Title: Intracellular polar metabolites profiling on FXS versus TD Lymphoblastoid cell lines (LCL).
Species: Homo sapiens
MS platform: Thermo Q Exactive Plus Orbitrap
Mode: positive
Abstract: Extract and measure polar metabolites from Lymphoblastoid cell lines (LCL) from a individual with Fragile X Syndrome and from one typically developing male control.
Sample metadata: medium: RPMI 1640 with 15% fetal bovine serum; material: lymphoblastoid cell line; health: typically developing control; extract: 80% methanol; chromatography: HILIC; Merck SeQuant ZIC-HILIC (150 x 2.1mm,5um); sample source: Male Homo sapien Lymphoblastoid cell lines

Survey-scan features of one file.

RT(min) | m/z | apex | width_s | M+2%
2.20 | 161.096 | 5.6e5 | 9 | -
2.23 | 496.340 | 3.9e5 | 12 | -
2.25 | 245.136 | 9.4e6 | 12 | -
2.25 | 289.162 | 7.3e6 | 20 | 2
2.25 | 144.982 | 3.6e6 | 6 | -
2.25 | 261.110 | 2.2e6 | 13 | -
2.25 | 197.117 | 1.8e6 | 9 | -
2.25 | 305.136 | 1.8e6 | 20 | -
2.25 | 146.980 | 1.6e6 | 6 | -
2.25 | 177.127 | 1.1e6 | 9 | -
2.25 | 270.191 | 1.1e6 | 9 | -
2.25 | 253.164 | 7.9e5 | 7 | -
2.25 | 520.333 | 7.6e5 | 9 | -
2.25 | 216.196 | 6.3e5 | 7 | -
2.25 | 564.359 | 4.8e5 | 9 | -
2.28 | 309.127 | 1.2e7 | 9 | 4
2.28 | 476.307 | 1.1e6 | 7 | -
2.28 | 248.222 | 8.7e5 | 7 | -
2.28 | 215.128 | 6.5e5 | 7 | -
2.28 | 303.174 | 6.4e5 | 9 | -
2.28 | 225.112 | 3.8e5 | 9 | -
2.30 | 209.138 | 1.9e7 | 7 | 1
2.30 | 226.165 | 5.8e6 | 7 | -
2.30 | 226.180 | 5.8e6 | 7 | -
2.30 | 244.191 | 5.2e6 | 9 | -
2.30 | 432.280 | 1.6e6 | 7 | -
2.30 | 289.248 | 8.1e5 | 7 | -
2.30 | 254.196 | 4.6e5 | 7 | -
2.32 | 231.120 | 7.2e5 | 10 | -
2.35 | 388.254 | 1.7e6 | 9 | -
2.35 | 307.111 | 3.8e5 | 10 | -
2.37 | 165.112 | 1.3e7 | 7 | -
2.37 | 182.139 | 4.1e6 | 7 | -
2.37 | 133.086 | 6.6e5 | 9 | -
2.37 | 219.113 | 5.1e5 | 9 | -
2.37 | 130.086 | 4.9e5 | 11 | -
2.37 | 295.157 | 4.2e5 | 9 | -
2.37 | 327.201 | 3.7e5 | 7 | -
2.40 | 344.228 | 2.2e6 | 7 | -
2.40 | 212.165 | 1.6e6 | 6 | -
2.40 | 230.175 | 1.2e6 | 6 | -
2.40 | 370.226 | 7.2e5 | 7 | -
2.42 | 300.202 | 2.6e6 | 6 | 42
2.42 | 283.175 | 1.2e6 | 6 | -
2.42 | 180.102 | 8.2e5 | 7 | -
2.42 | 251.131 | 7.6e5 | 6 | -
2.42 | 85.029 | 5.2e5 | 7 | -
2.44 | 299.149 | 3.9e7 | 7 | 2
2.44 | 135.081 | 1.7e7 | 7 | -
2.44 | 165.076 | 1.3e7 | 7 | -
2.44 | 321.131 | 1.2e7 | 7 | 2
2.44 | 344.207 | 1.1e7 | 14 | 2
2.44 | 316.175 | 5.8e6 | 6 | -
2.44 | 239.149 | 4.2e6 | 6 | 2
2.44 | 107.086 | 3.4e6 | 7 | -
2.44 | 192.160 | 3.0e6 | 6 | -
2.44 | 129.055 | 2.5e6 | 7 | -
2.44 | 275.142 | 2.5e6 | 6 | -
2.44 | 147.065 | 1.9e6 | 6 | -
2.44 | 119.086 | 1.9e6 | 7 | -
2.44 | 619.273 | 1.8e6 | 6 | -
2.44 | 622.303 | 1.7e6 | 6 | -
2.44 | 256.175 | 1.6e6 | 6 | -
2.44 | 337.105 | 1.6e6 | 9 | 7
2.44 | 528.180 | 1.5e6 | 6 | -
2.44 | 91.055 | 1.2e6 | 7 | -
2.44 | 325.122 | 1.0e6 | 6 | -
2.44 | 176.107 | 9.8e5 | 7 | -
2.44 | 111.044 | 8.6e5 | 6 | -
2.44 | 627.258 | 8.2e5 | 6 | -
2.44 | 353.116 | 7.8e5 | 4 | -
2.44 | 83.050 | 7.2e5 | 7 | -
2.44 | 281.138 | 7.0e5 | 7 | -
2.44 | 198.149 | 5.9e5 | 6 | -
2.44 | 621.307 | 5.0e5 | 6 | -
2.44 | 132.081 | 4.9e5 | 7 | -
2.44 | 105.070 | 4.8e5 | 7 | -
2.44 | 558.248 | 4.6e5 | 6 | -
2.44 | 325.145 | 4.3e5 | 7 | -
2.44 | 402.212 | 3.7e5 | 9 | -
2.47 | 418.389 | 9.4e5 | 10 | -
2.47 | 116.071 | 5.0e5 | 114 | -
2.49 | 195.123 | 2.2e6 | 16 | -
2.56 | 114.092 | 2.0e6 | 13 | -
2.56 | 418.353 | 7.3e5 | 25 | -
2.56 | 104.071 | 6.7e5 | 62 | -
2.64 | 181.026 | 1.1e6 | 10 | -
2.64 | 194.081 | 5.8e5 | 25 | -
2.64 | 198.053 | 5.2e5 | 10 | -
2.64 | 222.053 | 4.2e5 | 10 | -
2.68 | 104.107 | 2.2e7 | 19 | -
2.68 | 86.097 | 1.2e7 | 20 | -
2.68 | 130.159 | 2.7e6 | 112 | -
2.68 | 118.087 | 1.7e6 | 16 | -
2.68 | 111.092 | 7.5e5 | 12 | -
2.76 | 144.982 | 3.0e6 | 19 | -
2.76 | 360.362 | 5.9e5 | 29 | -
2.81 | 151.097 | 1.1e6 | 17 | -
2.85 | 111.092 | 6.3e5 | 7 | -
2.88 | 231.207 | 5.3e5 | 29 | -
2.90 | 104.107 | 2.0e7 | 10 | -
2.90 | 86.097 | 1.4e7 | 13 | -
2.90 | 362.326 | 7.6e6 | 28 | 3
2.90 | 332.331 | 3.7e6 | 26 | 3
2.90 | 90.092 | 9.0e5 | 10 | -
2.90 | 168.069 | 5.9e5 | 12 | -
2.93 | 144.982 | 4.6e6 | 9 | 44
2.97 | 171.149 | 3.1e6 | 20 | -
2.97 | 131.118 | 5.0e5 | 117 | -
3.10 | 123.055 | 7.0e6 | 6 | -
3.10 | 74.097 | 2.8e6 | 65 | -
3.10 | 304.300 | 2.7e6 | 30 | 3
3.10 | 202.180 | 9.0e5 | 52 | -
3.17 | 123.055 | 1.5e7 | 12 | -
3.17 | 171.149 | 3.2e6 | 6 | -
3.22 | 362.290 | 1.7e6 | 23 | -
3.26 | 86.097 | 9.9e6 | 15 | -
3.31 | 178.123 | 2.0e6 | 73 | -
3.39 | 170.118 | 4.2e5 | 28 | -
3.46 | 246.170 | 7.3e5 | 25 | -
3.51 | 120.102 | 6.0e5 | 12 | -
3.53 | 86.097 | 7.2e6 | 12 | -
3.58 | 139.050 | 4.8e5 | 7 | -
3.60 | 306.264 | 6.4e6 | 25 | -
3.60 | 121.040 | 4.3e5 | 17 | -
3.68 | 152.071 | 5.4e5 | 16 | -
3.70 | 170.081 | 6.7e6 | 13 | 1
3.73 | 104.107 | 2.5e7 | 31 | -
3.73 | 86.097 | 1.3e7 | 16 | -
3.73 | 74.097 | 3.4e6 | 43 | -
3.73 | 102.092 | 1.9e6 | 73 | -
3.73 | 118.123 | 1.2e6 | 15 | -
3.73 | 155.154 | 3.6e5 | 90 | -
3.77 | 111.092 | 1.2e6 | 58 | -
3.77 | 120.102 | 7.7e5 | 13 | -
3.77 | 271.075 | 6.7e5 | 20 | 5
3.77 | 74.072 | 4.9e5 | 32 | -
3.77 | 73.077 | 4.3e5 | 35 | -
3.80 | 90.092 | 1.0e6 | 61 | -
3.82 | 104.071 | 5.8e5 | 15 | -
3.82 | 150.055 | 4.4e5 | 13 | -
3.85 | 171.149 | 3.2e6 | 51 | -
3.85 | 168.066 | 7.4e5 | 15 | -
3.85 | 128.954 | 5.3e5 | 73 | -
3.85 | 113.108 | 5.1e5 | 301 | -
3.92 | 232.154 | 3.8e6 | 23 | -
3.92 | 234.077 | 6.6e5 | 93 | -
3.97 | 150.113 | 7.5e6 | 20 | -
3.97 | 118.087 | 1.9e6 | 80 | -
4.09 | 335.106 | 1.7e6 | 26 | 4
4.09 | 268.104 | 5.3e5 | 17 | -
4.14 | 102.092 | 1.4e6 | 9 | -
4.18 | 222.101 | 6.7e5 | 19 | -
4.18 | 709.391 | 5.6e5 | 24 | -
4.18 | 288.253 | 4.4e5 | 29 | -
4.21 | 267.174 | 1.0e7 | 29 | 1
4.21 | 664.333 | 5.0e6 | 16 | 14
4.21 | 902.468 | 2.7e6 | 16 | 26
4.21 | 908.426 | 1.9e6 | 21 | -
4.21 | 433.204 | 6.3e5 | 27 | -
4.23 | 222.116 | 2.4e8 | 21 | 4
4.23 | 443.224 | 3.3e7 | 19 | 8
4.23 | 295.205 | 3.8e5 | 20 | -
4.25 | 244.098 | 5.1e6 | 31 | 5
4.25 | 260.072 | 3.3e6 | 14 | -
4.25 | 140.038 | 3.2e6 | 20 | 5
4.25 | 686.315 | 1.9e6 | 26 | 17
4.25 | 465.206 | 1.4e6 | 30 | 11
4.25 | 102.092 | 1.4e6 | 6 | -
4.25 | 285.124 | 4.3e5 | 31 | -
4.28 | 907.423 | 3.9e6 | 23 | -
4.28 | 222.127 | 1.7e6 | 19 | -
4.28 | 222.107 | 1.5e6 | 19 | -
4.28 | 909.422 | 1.1e6 | 21 | 14
4.28 | 269.169 | 4.5e5 | 29 | -
4.30 | 222.130 | 5.8e5 | 21 | -
4.30 | 222.098 | 4.1e5 | 21 | -
4.30 | 325.179 | 3.7e5 | 30 | -
4.33 | 74.097 | 3.5e6 | 27 | -
4.33 | 74.072 | 5.0e5 | 9 | -
4.40 | 144.982 | 2.6e6 | 10 | -
4.40 | 146.980 | 1.2e6 | 7 | -
4.42 | 136.062 | 8.5e5 | 16 | -
4.44 | 86.097 | 4.2e6 | 9 | -
4.49 | 220.118 | 2.0e7 | 20 | -
4.49 | 83.061 | 7.3e5 | 16 | -
4.52 | 198.087 | 2.4e6 | 17 | -
4.52 | 130.159 | 2.3e6 | 29 | -
4.52 | 242.100 | 8.2e5 | 12 | -
4.52 | 202.108 | 5.7e5 | 20 | -
4.54 | 353.116 | 2.1e6 | 23 | 5
4.54 | 335.175 | 2.1e6 | 12 | 4
4.54 | 124.040 | 7.6e5 | 120 | -
4.59 | 115.064 | 4.8e5 | 13 | -
4.61 | 114.067 | 4.2e7 | 14 | -
4.61 | 227.125 | 1.3e6 | 12 | -
4.66 | 218.139 | 4.9e6 | 19 | 1
4.66 | 136.048 | 8.2e5 | 17 | -
4.76 | 104.107 | 1.3e7 | 12 | -
4.76 | 86.061 | 7.4e5 | 19 | -
4.76 | 83.061 | 6.2e5 | 15 | -
4.78 | 74.097 | 3.0e6 | 43 | -
4.78 | 95.061 | 4.0e5 | 45 | -
4.80 | 166.086 | 7.5e6 | 15 | -
4.80 | 120.081 | 3.1e6 | 13 | -
4.80 | 130.159 | 2.4e6 | 17 | -
4.80 | 111.092 | 8.2e5 | 12 | -
4.83 | 88.076 | 2.6e6 | 22 | -
4.83 | 104.071 | 7.3e5 | 29 | -
4.85 | 250.051 | 5.8e5 | 38 | -
4.88 | 146.980 | 2.2e6 | 26 | -
4.88 | 90.092 | 9.7e5 | 15 | -
4.88 | 120.102 | 6.5e5 | 15 | -
4.93 | 141.066 | 6.3e5 | 19 | -
4.93 | 189.073 | 5.5e5 | 16 | -
4.97 | 86.097 | 6.2e6 | 30 | -
4.97 | 111.092 | 9.7e5 | 16 | -
4.97 | 90.092 | 9.6e5 | 17 | -
5.00 | 88.076 | 1.7e7 | 9 | -
5.00 | 104.107 | 1.5e7 | 26 | -
5.00 | 102.092 | 1.2e6 | 20 | -
5.00 | 112.051 | 1.0e6 | 7 | -
5.00 | 83.061 | 6.5e5 | 10 | -
5.00 | 128.954 | 5.3e5 | 33 | -
5.02 | 137.046 | 6.9e5 | 13 | -
5.05 | 131.118 | 4.8e5 | 46 | -
5.07 | 112.051 | 1.3e6 | 10 | 17
5.17 | 111.092 | 5.6e5 | 6 | -
5.19 | 83.061 | 5.8e5 | 10 | -
5.22 | 72.081 | 5.6e5 | 71 | -
5.24 | 120.102 | 6.1e5 | 10 | -
5.26 | 90.092 | 9.7e5 | 14 | -
5.26 | 168.069 | 6.5e5 | 7 | -
5.29 | 86.097 | 9.2e6 | 20 | -
5.34 | 124.040 | 6.8e5 | 6 | -
5.34 | 335.106 | 6.8e5 | 17 | 5
5.36 | 104.071 | 8.8e5 | 17 | -
5.41 | 144.982 | 6.4e6 | 6 | 43
5.41 | 130.050 | 4.8e5 | 7 | -
5.43 | 76.076 | 3.4e6 | 9 | -
5.46 | 219.098 | 2.1e6 | 16 | -
5.46 | 116.071 | 5.8e5 | 107 | -
5.48 | 162.076 | 1.1e6 | 14 | 5
5.50 | 204.123 | 2.5e7 | 14 | 1
5.50 | 241.079 | 7.1e5 | 13 | -
5.53 | 130.050 | 1.1e6 | 7 | -
5.53 | 130.086 | 5.9e5 | 16 | -
5.55 | 240.180 | 1.6e6 | 10 | -
5.55 | 239.106 | 1.2e6 | 11 | 5
5.55 | 284.207 | 1.2e6 | 6 | -
5.55 | 289.162 | 9.5e5 | 6 | -
5.55 | 111.092 | 6.7e5 | 49 | -
5.55 | 137.046 | 6.4e5 | 17 | -
5.55 | 261.088 | 4.4e5 | 10 | -
5.58 | 132.102 | 2.9e7 | 13 | -
5.58 | 106.087 | 9.2e6 | 14 | 1
5.58 | 171.149 | 3.3e6 | 106 | -
5.58 | 88.076 | 2.2e6 | 7 | -
5.58 | 133.105 | 2.0e6 | 11 | -
5.58 | 123.056 | 1.2e6 | 82 | -
5.58 | 291.070 | 7.6e5 | 16 | -
5.58 | 174.014 | 6.0e5 | 14 | -
5.58 | 141.066 | 4.8e5 | 16 | -
5.60 | 74.097 | 2.9e6 | 26 | -
5.60 | 114.092 | 4.5e5 | 124 | -
5.62 | 86.097 | 1.5e7 | 11 | -
5.62 | 146.980 | 1.1e6 | 13 | -
5.62 | 118.082 | 8.0e5 | 14 | -
5.62 | 118.090 | 7.5e5 | 11 | -
5.62 | 127.073 | 5.9e5 | 13 | -
5.65 | 119.090 | 8.4e6 | 14 | 1
5.65 | 133.032 | 1.1e6 | 7 | -
5.65 | 133.134 | 4.0e5 | 11 | -
5.67 | 118.087 | 1.5e8 | 14 | -
5.67 | 156.042 | 5.3e5 | 23 | -
5.67 | 140.068 | 4.3e5 | 14 | -
5.69 | 221.186 | 4.0e5 | 13 | -
5.72 | 133.032 | 1.7e6 | 9 | 4
5.72 | 90.092 | 8.8e5 | 21 | -
5.72 | 83.061 | 7.1e5 | 87 | -
5.72 | 72.081 | 5.5e5 | 29 | -
5.74 | 150.058 | 6.2e6 | 13 | 5
5.74 | 104.053 | 4.8e5 | 13 | -
5.74 | 155.054 | 4.2e5 | 13 | -
5.77 | 205.097 | 1.2e6 | 16 | -
5.79 | 189.087 | 1.2e6 | 13 | -
5.79 | 188.071 | 8.4e5 | 16 | -
5.81 | 130.159 | 3.0e6 | 57 | -
5.81 | 88.076 | 2.2e6 | 36 | -
5.81 | 166.107 | 8.6e5 | 13 | -
5.81 | 139.050 | 4.0e5 | 6 | -
5.81 | 95.061 | 4.0e5 | 65 | -
5.84 | 144.982 | 3.9e6 | 9 | -
5.91 | 131.118 | 5.8e5 | 72 | -
5.93 | 139.050 | 1.2e6 | 13 | -
5.98 | 74.097 | 2.6e6 | 10 | -
6.03 | 104.107 | 9.7e6 | 25 | -
6.03 | 86.097 | 3.4e6 | 10 | -
6.13 | 74.097 | 2.8e6 | 17 | -
6.15 | 102.092 | 7.0e5 | 16 | -
6.20 | 123.055 | 1.1e6 | 70 | -
6.23 | 128.954 | 6.1e5 | 45 | -
6.25 | 148.097 | 3.9e5 | 19 | -
6.27 | 104.071 | 1.9e6 | 19 | -
6.35 | 102.092 | 5.4e5 | 6 | -
6.40 | 72.081 | 1.6e6 | 16 | -
6.42 | 117.074 | 4.3e5 | 4 | -
6.42 | 119.090 | 3.9e5 | 16 | -
6.49 | 74.097 | 3.2e6 | 45 | -
6.52 | 124.040 | 5.5e5 | 6 | -
6.54 | 70.066 | 1.5e6 | 6 | -
6.54 | 90.092 | 1.4e6 | 49 | -
6.57 | 250.201 | 4.2e5 | 22 | -
6.59 | 116.059 | 7.8e5 | 10 | -
6.59 | 116.082 | 6.0e5 | 10 | -
6.61 | 90.092 | 2.3e6 | 6 | -
6.61 | 160.035 | 8.9e5 | 10 | -
6.64 | 116.071 | 3.7e8 | 14 | -
6.64 | 70.066 | 3.2e6 | 11 | -
6.64 | 117.068 | 1.3e6 | 9 | -
6.66 | 104.107 | 1.6e7 | 9 | -
6.66 | 86.097 | 5.0e6 | 35 | -
6.66 | 157.097 | 2.5e6 | 14 | -
6.66 | 71.069 | 8.3e5 | 14 | -
6.66 | 102.092 | 8.1e5 | 24 | -
6.66 | 120.102 | 5.6e5 | 49 | -
6.68 | 116.074 | 1.8e6 | 13 | -
6.68 | 116.076 | 1.3e6 | 13 | -
6.68 | 116.083 | 8.5e5 | 10 | -
6.68 | 327.158 | 5.8e5 | 17 | -
6.68 | 116.087 | 4.4e5 | 13 | -
6.68 | 116.057 | 4.3e5 | 10 | -
6.68 | 101.108 | 3.9e5 | 11 | -
6.68 | 116.030 | 3.9e5 | 13 | -
6.71 | 90.092 | 1.3e7 | 7 | -
6.71 | 130.159 | 3.0e6 | 69 | -
6.71 | 116.063 | 7.0e5 | 16 | -
6.71 | 222.116 | 6.0e5 | 10 | -
6.76 | 250.051 | 1.5e6 | 33 | -
6.78 | 182.081 | 3.3e6 | 13 | -
6.78 | 170.092 | 1.6e6 | 20 | -
6.78 | 91.095 | 6.7e5 | 14 | -
6.78 | 128.071 | 5.5e5 | 6 | -
6.78 | 136.076 | 5.3e5 | 14 | -
6.78 | 165.055 | 4.6e5 | 14 | -
6.80 | 90.092 | 1.3e7 | 7 | -
6.80 | 122.081 | 4.4e5 | 4 | -
6.83 | 72.081 | 9.3e5 | 20 | -
6.85 | 90.092 | 1.2e7 | 6 | -
6.85 | 104.107 | 8.3e6 | 7 | -
6.88 | 128.071 | 1.4e6 | 10 | -
6.88 | 118.086 | 1.1e6 | 41 | -
6.88 | 245.136 | 4.3e5 | 6 | -
6.95 | 104.071 | 1.1e6 | 13 | -
6.95 | 123.041 | 5.9e5 | 103 | -
6.95 | 164.067 | 5.7e5 | 101 | -
6.95 | 128.954 | 5.4e5 | 25 | -
6.97 | 122.081 | 6.3e6 | 14 | 1
7.00 | 123.055 | 1.2e6 | 10 | -
7.05 | 162.112 | 6.1e7 | 13 | 1
7.05 | 86.097 | 2.7e6 | 10 | -
7.05 | 104.071 | 1.1e6 | 13 | 3
7.05 | 87.045 | 4.2e5 | 189 | -
7.07 | 104.107 | 8.4e6 | 12 | -
7.07 | 160.133 | 1.2e6 | 13 | 8
7.09 | 146.118 | 1.2e7 | 13 | -
7.09 | 234.077 | 2.6e6 | 53 | 5
7.09 | 147.121 | 9.8e5 | 13 | -
7.12 | 144.102 | 9.2e5 | 13 | 10
7.14 | 83.061 | 6.1e5 | 48 | -
7.17 | 123.055 | 1.2e6 | 10 | -
7.17 | 175.108 | 8.6e5 | 12 | -
7.17 | 131.118 | 6.4e5 | 45 | -
7.21 | 74.097 | 2.8e6 | 12 | -
7.21 | 86.097 | 2.1e6 | 20 | -
7.21 | 104.071 | 1.1e6 | 16 | -
7.21 | 166.053 | 8.3e5 | 12 | -
7.36 | 205.068 | 7.0e5 | 10 | -
7.41 | 104.107 | 4.7e6 | 12 | -
7.43 | 212.095 | 2.0e7 | 36 | 5
7.55 | 713.067 | 6.5e5 | 10 | 89
7.55 | 711.069 | 5.2e5 | 10 | -
7.60 | 124.040 | 3.5e6 | 29 | -
7.60 | 96.045 | 7.4e5 | 12 | -
7.62 | 119.061 | 8.2e5 | 27 | -
7.67 | 245.136 | 4.0e5 | 6 | -
7.70 | 123.056 | 1.3e6 | 26 | -
7.72 | 102.055 | 9.1e5 | 6 | -
7.72 | 104.071 | 8.6e5 | 53 | -
7.75 | 106.087 | 1.2e6 | 7 | -
7.77 | 120.066 | 6.4e6 | 10 | -
7.77 | 234.077 | 3.0e6 | 23 | 4
7.77 | 74.061 | 7.9e5 | 13 | -
7.79 | 86.061 | 2.5e6 | 6 | -
7.79 | 88.076 | 2.2e6 | 98 | -
7.79 | 90.092 | 1.1e6 | 37 | -
7.79 | 114.055 | 7.0e5 | 6 | -
7.79 | 250.051 | 6.5e5 | 26 | 9
7.79 | 144.982 | 5.0e5 | 12 | -
7.82 | 133.074 | 7.7e5 | 6 | -
